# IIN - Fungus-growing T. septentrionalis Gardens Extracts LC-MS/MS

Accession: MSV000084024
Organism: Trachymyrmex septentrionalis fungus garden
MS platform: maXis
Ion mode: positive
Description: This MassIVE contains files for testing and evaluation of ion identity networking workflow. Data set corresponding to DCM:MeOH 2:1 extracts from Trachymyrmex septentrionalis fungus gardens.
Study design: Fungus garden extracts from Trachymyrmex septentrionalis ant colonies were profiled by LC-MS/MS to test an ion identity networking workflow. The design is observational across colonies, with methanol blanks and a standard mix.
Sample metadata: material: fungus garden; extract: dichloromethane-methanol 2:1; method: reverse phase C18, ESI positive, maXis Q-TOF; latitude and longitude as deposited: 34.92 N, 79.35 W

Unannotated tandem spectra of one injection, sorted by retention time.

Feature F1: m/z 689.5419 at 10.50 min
#mass  RA %
115.085  8
116.070  3
137.067  62
138.071  6
411.320  3
575.467  21
576.473  7
671.526  8
672.521  9
673.514  3
673.545  4
686.435  17
686.792  5
687.111  4
687.150  5
687.479  4
687.542  4
689.539  100

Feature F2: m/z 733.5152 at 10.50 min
#mass  RA %
158.090  25
176.126  4
204.032  4
242.059  6
243.061  6
257.074  7
258.075  5
287.257  4
337.311  5
385.322  4
386.315  4
394.315  4
397.318  17
398.327  5
399.334  23
408.326  4
411.276  5
411.329  45
412.335  19
413.346  28
425.349  100
425.413  5
426.348  30
427.361  6
439.364  10
701.588  4
729.650  4
730.584  10
731.600  9
733.514  100

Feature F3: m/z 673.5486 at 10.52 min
#mass  RA %
111.116  4
115.084  7
116.070  3
116.091  4
117.094  4
133.099  5
137.067  30
137.105  3
172.104  5
235.017  4
297.214  3
303.278  5
310.219  4
350.264  27
351.278  12
368.271  4
369.291  4
376.277  4
377.287  3
378.298  45
379.305  9
387.306  4
388.330  4
389.277  19
398.347  6
441.279  4
463.460  4
535.471  3
557.485  3
561.448  7
657.508  4
670.530  8
670.581  6
671.424  8
671.569  74
673.551  100

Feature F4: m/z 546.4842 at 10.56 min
#mass  RA %
107.083  3
115.967  3
151.103  5
171.123  5
209.108  5
223.131  4
237.033  3
265.222  6
268.261  4
270.246  3
282.278  4
283.279  4
290.238  4
304.263  3
354.217  4
358.228  2
429.207  3
450.323  3
496.053  4
501.331  2
514.478  2
527.519  2
528.417  3
528.468  3
529.470  3
543.373  2
544.479  2
546.486  100

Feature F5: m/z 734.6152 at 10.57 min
#mass  RA %
116.069  8
158.088  6
170.033  5
176.123  6
201.124  4
366.309  6
397.312  6
398.340  5
399.335  12
408.324  5
411.329  49
412.328  9
413.347  41
424.979  4
425.349  100
425.504  4
426.354  29
427.353  10
732.573  7
734.616  11

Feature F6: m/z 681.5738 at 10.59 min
#mass  RA %
115.085  67
116.068  17
129.103  13
133.098  18
147.113  11
160.075  9
174.072  12
235.205  15
247.041  9
339.294  10
348.328  10
349.284  17
363.321  9
365.275  24
366.262  10
367.297  9
368.280  11
383.294  34
385.312  44
386.308  19
394.286  9
395.316  9
399.319  22
401.308  16
402.302  12
403.312  15
411.347  11
417.303  13
417.337  19
615.449  12
615.497  62
616.495  27
663.581  10
678.394  9
679.557  27
681.569  100

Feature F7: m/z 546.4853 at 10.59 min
#mass  RA %
97.095  13
117.960  12
170.002  17
178.121  14
208.111  15
220.166  9
245.827  9
274.195  12
306.130  13
402.719  11
469.461  13
492.398  11
503.979  15
512.477  13
513.468  12
526.360  6
527.501  10
532.432  8
532.718  8
542.453  11
543.565  10
544.482  12
544.527  7
544.581  9
546.488  100

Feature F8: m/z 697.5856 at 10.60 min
#mass  RA %
115.088  9
120.965  8
122.106  4
159.074  5
164.010  5
177.060  4
178.133  4
319.190  5
320.304  5
336.314  4
376.281  100
377.283  7
393.302  6
411.328  4
412.330  6
417.310  6
429.340  5
430.337  7
487.318  4
545.477  4
558.456  4
641.597  4
651.444  8
694.591  11
695.584  6
697.583  95

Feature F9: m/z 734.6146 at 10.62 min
#mass  RA %
158.091  12
175.109  5
241.072  7
327.173  4
366.290  6
367.274  5
381.348  4
397.314  4
397.410  4
399.330  20
408.321  4
411.334  44
412.329  13
413.348  41
414.346  14
425.346  100
426.310  5
426.352  40
427.360  8
428.357  4
439.364  7
440.368  7
510.456  4
665.482  5
669.546  7
699.562  5
730.604  6
731.594  6
732.591  8
734.616  14

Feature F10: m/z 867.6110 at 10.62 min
#mass  RA %
533.256  12
592.267  26
593.275  100
594.275  13
773.587  20
774.593  14

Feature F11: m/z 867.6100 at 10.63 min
#mass  RA %
533.257  15
592.271  24
593.276  100
594.276  9
773.584  24
774.587  12

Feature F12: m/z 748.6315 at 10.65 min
#mass  RA %
158.089  5
411.336  17
412.342  10
413.349  100
414.356  19
422.337  4
425.349  17
426.346  5
427.361  5
439.365  47
440.361  11
746.606  4
748.639  15

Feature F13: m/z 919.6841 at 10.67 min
#mass  RA %
109.098  3
206.139  2
234.158  3
293.172  2
303.165  2
307.237  2
311.116  3
312.114  4
364.227  3
389.426  2
392.290  3
496.306  2
503.249  3
521.244  2
521.274  3
552.280  6
553.284  2
565.248  7
566.248  6
579.260  14
580.266  7
591.275  2
607.287  4
608.270  3
609.245  3
626.224  2
638.287  3
639.285  25
640.299  14
641.275  3
858.585  5
885.549  3
890.143  3
916.719  3
917.581  17
919.690  100

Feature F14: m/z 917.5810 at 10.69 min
#mass  RA %
215.079  5
283.121  6
293.104  7
293.129  5
309.139  5
311.113  7
355.017  5
465.284  5
477.279  5
480.251  4
503.232  9
504.297  5
552.263  7
565.244  13
579.273  21
580.269  31
607.251  16
608.259  12
639.193  5
639.281  69
639.368  5
640.288  25
641.287  4
765.510  6
800.554  8
858.566  5
858.636  5
859.568  6
885.552  14
886.559  5
887.538  5
913.668  4
914.671  10
915.667  5
915.750  5
917.578  100

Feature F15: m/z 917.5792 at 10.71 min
#mass  RA %
101.070  6
247.097  7
262.952  6
309.270  11
346.028  7
386.286  7
503.234  8
509.312  6
521.255  12
552.270  23
552.310  8
554.294  10
565.239  13
579.253  56
580.266  14
581.270  12
606.251  10
607.256  19
608.256  11
638.299  6
639.281  80
640.278  38
641.279  7
733.515  8
799.534  11
799.578  8
800.548  11
858.543  8
859.565  8
859.613  7
885.558  8
886.564  10
887.561  8
915.512  9
915.691  6
917.571  100

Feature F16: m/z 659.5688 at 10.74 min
#mass  RA %
137.069  4
165.160  5
378.295  85
379.298  18
548.435  4
549.449  5
659.567  100

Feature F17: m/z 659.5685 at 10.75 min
#mass  RA %
95.085  3
115.091  4
137.067  3
223.146  3
304.275  3
350.271  3
351.290  3
364.278  5
378.296  59
379.300  13
380.302  4
547.435  4
589.477  5
656.600  2
657.478  3
659.568  100

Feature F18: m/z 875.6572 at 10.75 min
#mass  RA %
98.100  4
117.957  3
135.002  3
140.066  4
241.039  4
242.019  3
263.067  3
281.948  3
433.275  2
440.220  3
507.323  3
533.247  4
534.252  2
562.192  3
591.343  2
592.277  5
593.202  3
593.271  25
594.284  12
594.482  3
595.273  6
596.341  3
602.409  2
660.587  3
669.541  3
682.430  3
763.447  3
810.825  3
859.702  3
871.550  5
872.371  3
872.573  9
873.062  5
873.583  7
873.705  2
875.656  100

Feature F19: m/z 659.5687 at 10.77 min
#mass  RA %
109.101  5
115.091  6
116.090  4
131.088  4
137.048  5
137.066  19
140.074  4
143.083  4
156.136  3
311.193  3
350.265  8
364.282  4
364.315  3
370.227  4
378.296  53
379.309  4
380.305  4
380.342  5
381.311  5
390.307  5
391.303  4
399.327  4
400.339  5
404.302  4
546.460  5
547.450  4
549.443  10
594.417  4
599.504  4
643.480  4
644.534  4
646.502  5
656.509  4
656.551  9
657.584  5
659.569  100

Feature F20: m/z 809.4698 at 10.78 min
#mass  RA %
158.958  2
177.135  2
208.130  3
213.008  2
303.098  2
304.258  2
343.010  4
383.191  3
399.228  3
402.135  3
511.184  2
531.493  3
605.463  2
641.525  2
661.517  2
669.505  2
669.540  4
672.573  2
705.522  3
710.448  2
711.370  2
712.526  2
722.560  2
723.559  3
727.996  2
738.353  3
765.621  2
766.591  4
780.566  2
789.594  4
792.587  2
805.616  8
806.631  7
807.565  5
807.647  3
809.467  100

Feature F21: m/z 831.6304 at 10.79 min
#mass  RA %
115.084  2
149.042  2
182.094  2
205.048  1
211.058  1
221.080  2
223.091  2
230.161  1
261.020  1
267.084  6
284.076  1
285.092  2
303.126  1
309.266  1
335.085  1
341.018  1
385.288  1
391.275  2
455.200  1
471.284  1
521.379  1
531.378  1
578.142  2
661.456  2
664.544  2
667.556  2
683.105  2
683.439  2
721.480  2
766.559  1
773.577  2
787.485  2
788.487  3
827.597  1
830.041  1
831.630  100

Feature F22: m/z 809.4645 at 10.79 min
#mass  RA %
95.099  3
115.086  3
161.138  4
181.059  3
307.216  2
311.288  3
341.199  2
346.147  2
354.091  2
415.234  2
435.161  2
463.345  2
471.359  2
492.388  3
535.393  2
538.971  2
578.509  3
587.468  2
603.485  2
612.382  2
642.562  2
663.490  2
664.532  2
669.540  3
670.550  3
684.443  3
706.637  3
710.544  3
711.523  2
756.348  2
775.383  2
805.618  7
806.607  2
807.435  2
807.616  3
809.462  100

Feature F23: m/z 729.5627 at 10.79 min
#mass  RA %
116.066  3
135.124  3
173.119  2
180.093  2
182.053  2
197.084  2
209.089  3
235.106  2
241.065  3
245.084  2
267.199  3
276.150  2
311.778  2
350.176  3
359.034  2
360.367  2
374.207  2
395.388  2
401.338  2
411.334  2
443.284  2
471.071  3
473.237  2
658.482  2
685.446  5
686.430  2
687.455  3
706.159  3
706.996  2
725.627  4
725.802  2
727.475  4
727.516  4
727.580  5
727.978  4
729.569  100

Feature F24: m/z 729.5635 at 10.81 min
#mass  RA %
124.085  2
146.975  2
202.092  2
217.096  2
221.094  2
235.094  2
238.098  2
243.083  2
245.122  2
261.119  2
281.143  2
311.271  2
331.266  2
342.279  2
372.233  2
373.008  2
383.322  2
414.354  2
415.345  2
445.257  2
484.494  2
553.224  2
553.390  2
639.457  2
667.685  2
670.566  2
683.356  2
685.448  9
686.463  3
687.450  2
705.453  2
708.592  2
726.695  2
727.558  2
727.673  2
729.565  100

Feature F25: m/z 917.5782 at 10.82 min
#mass  RA %
170.089  7
191.183  6
480.246  8
493.249  6
503.245  19
504.238  8
520.247  14
521.255  22
522.273  8
534.224  6
547.242  11
548.246  6
552.280  34
553.270  14
565.240  29
566.247  14
579.256  77
580.273  20
581.266  6
581.299  6
606.249  26
607.250  48
608.252  19
638.270  7
639.149  7
639.281  70
640.286  29
641.285  13
711.530  7
799.550  20
844.537  6
857.579  10
885.552  45
886.557  36
887.550  14
917.576  100

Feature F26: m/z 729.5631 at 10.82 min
#mass  RA %
173.084  3
187.150  2
192.184  2
201.165  3
205.195  2
213.105  2
235.096  3
242.055  3
246.014  2
263.068  2
311.295  2
329.269  2
346.214  2
414.335  3
420.326  3
447.225  2
449.046  2
477.200  2
516.329  2
532.482  3
618.969  2
647.477  3
662.455  2
669.008  2
685.438  4
686.453  2
689.544  2
697.555  2
705.823  2
726.137  2
726.567  5
726.607  4
727.476  4
727.597  5
727.976  5
729.567  100

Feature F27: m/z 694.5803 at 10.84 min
#mass  RA %
115.087  100
116.067  21
116.088  17
125.070  10
133.094  16
137.065  17
141.047  10
141.063  11
164.008  15
174.078  14
275.167  10
311.260  12
340.255  11
347.311  14
357.293  10
365.309  10
376.309  15
393.299  17
394.288  15
397.306  18
398.345  16
399.303  24
400.296  12
411.323  65
412.321  14
413.314  11
429.282  11
429.332  38
430.345  10
659.552  11
675.570  13
691.486  10
691.550  67
692.466  11
692.556  46
694.576  25

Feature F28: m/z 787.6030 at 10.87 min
#mass  RA %
115.963  2
138.049  2
150.023  2
158.027  2
175.117  2
195.097  2
221.092  3
311.281  2
325.200  2
342.116  2
399.369  1
407.316  2
426.213  2
439.359  9
443.206  2
453.388  4
465.187  2
507.063  2
507.310  2
513.395  3
527.348  2
531.034  2
671.521  2
716.560  2
738.534  2
740.521  2
783.622  2
783.666  2
784.564  2
784.650  6
785.206  2
785.504  7
785.564  5
785.630  4
786.054  3
787.605  100

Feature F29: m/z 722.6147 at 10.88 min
#mass  RA %
114.097  5
158.091  13
175.121  5
221.230  4
232.101  4
266.016  4
385.325  11
396.323  8
410.354  4
413.346  100
413.418  5
414.352  15
429.306  5
561.491  6
685.438  5
720.609  5
722.609  8

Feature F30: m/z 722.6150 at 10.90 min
#mass  RA %
116.070  5
142.091  5
158.094  5
175.119  7
312.293  4
313.276  4
385.316  10
386.319  12
397.348  4
413.348  100
414.356  29
415.344  8
583.476  5
691.481  5
720.727  4
722.612  10

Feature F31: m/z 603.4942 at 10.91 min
#mass  RA %
116.071  20
187.005  11
211.026  10
223.119  10
344.286  9
345.185  9
365.311  11
403.369  11
439.383  9
512.991  6
524.819  9
595.746  4
600.572  7
601.498  4
603.492  100

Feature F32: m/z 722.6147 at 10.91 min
#mass  RA %
115.085  4
158.092  7
175.116  7
385.312  9
399.342  5
413.344  100
414.350  17
722.616  9

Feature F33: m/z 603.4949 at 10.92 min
#mass  RA %
123.044  22
125.054  13
193.125  16
255.078  9
279.141  12
284.097  11
295.155  9
320.297  9
367.329  9
557.351  9
599.893  7
600.518  15
601.511  9
603.494  100

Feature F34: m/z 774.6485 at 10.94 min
#mass  RA %
158.095  8
302.218  4
439.364  100
440.364  21
771.604  5
774.641  12

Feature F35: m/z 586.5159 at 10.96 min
#mass  RA %
109.102  6
149.057  4
190.122  3
261.236  3
264.210  4
282.199  3
282.281  36
282.341  3
283.282  17
284.279  3
300.255  2
300.286  15
308.294  2
309.299  8
330.327  3
356.299  3
409.336  4
428.110  2
494.942  2
496.574  3
497.306  2
505.311  2
509.071  2
527.847  3
541.346  2
557.544  3
568.559  2
583.366  3
583.600  2
584.607  6
586.513  100

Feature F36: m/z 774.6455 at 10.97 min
#mass  RA %
109.076  6
117.959  4
158.093  7
175.116  6
327.232  4
380.327  4
397.340  5
422.329  7
425.348  5
426.347  7
430.281  4
439.364  100
440.322  5
440.369  23
441.357  5
472.522  4
575.055  4
711.527  4
774.646  19

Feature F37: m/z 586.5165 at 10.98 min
#mass  RA %
116.069  1
135.067  2
195.929  2
238.198  2
282.271  7
283.280  6
283.806  1
300.289  5
301.187  3
301.289  2
302.291  2
308.293  8
309.295  1
330.282  3
331.278  2
339.266  1
370.214  2
370.247  2
415.151  1
478.504  2
494.240  2
494.676  1
496.447  2
512.470  3
515.332  2
568.550  2
583.286  1
583.492  3
584.378  1
584.525  4
586.516  100

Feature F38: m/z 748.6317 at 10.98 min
#mass  RA %
158.092  9
175.117  4
396.326  5
411.330  11
413.346  100
414.348  16
425.346  13
426.349  7
439.366  42
440.374  10
521.308  9
522.313  4
633.436  24
634.434  9
744.571  4
745.558  62
745.706  4
746.558  48

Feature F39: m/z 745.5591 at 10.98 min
#mass  RA %
105.072  2
109.104  2
116.091  2
145.067  2
158.090  7
175.121  2
195.105  2
221.027  2
233.118  2
329.067  2
337.199  2
346.241  2
353.309  3
354.301  2
356.196  2
380.319  2
395.322  2
411.342  8
412.341  2
413.348  42
414.350  5
425.347  15
439.365  14
440.358  4
440.513  2
497.461  2
521.309  4
522.313  4
633.433  16
634.426  6
635.457  4
701.556  2
716.499  2
743.507  4
743.583  33
745.557  100

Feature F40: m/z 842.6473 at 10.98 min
#mass  RA %
178.117  4
200.159  4
257.004  3
271.239  3
352.272  6
359.227  4
360.148  3
368.139  4
488.202  3
499.296  3
503.237  3
504.239  3
520.333  2
521.229  3
565.245  6
566.248  8
593.589  2
604.509  3
605.535  3
653.517  3
703.659  3
711.456  2
711.559  2
723.552  2
730.528  8
730.572  2
731.483  5
731.534  12
734.528  3
742.008  4
753.518  3
758.904  4
774.617  3
839.578  4
840.622  9
842.649  100
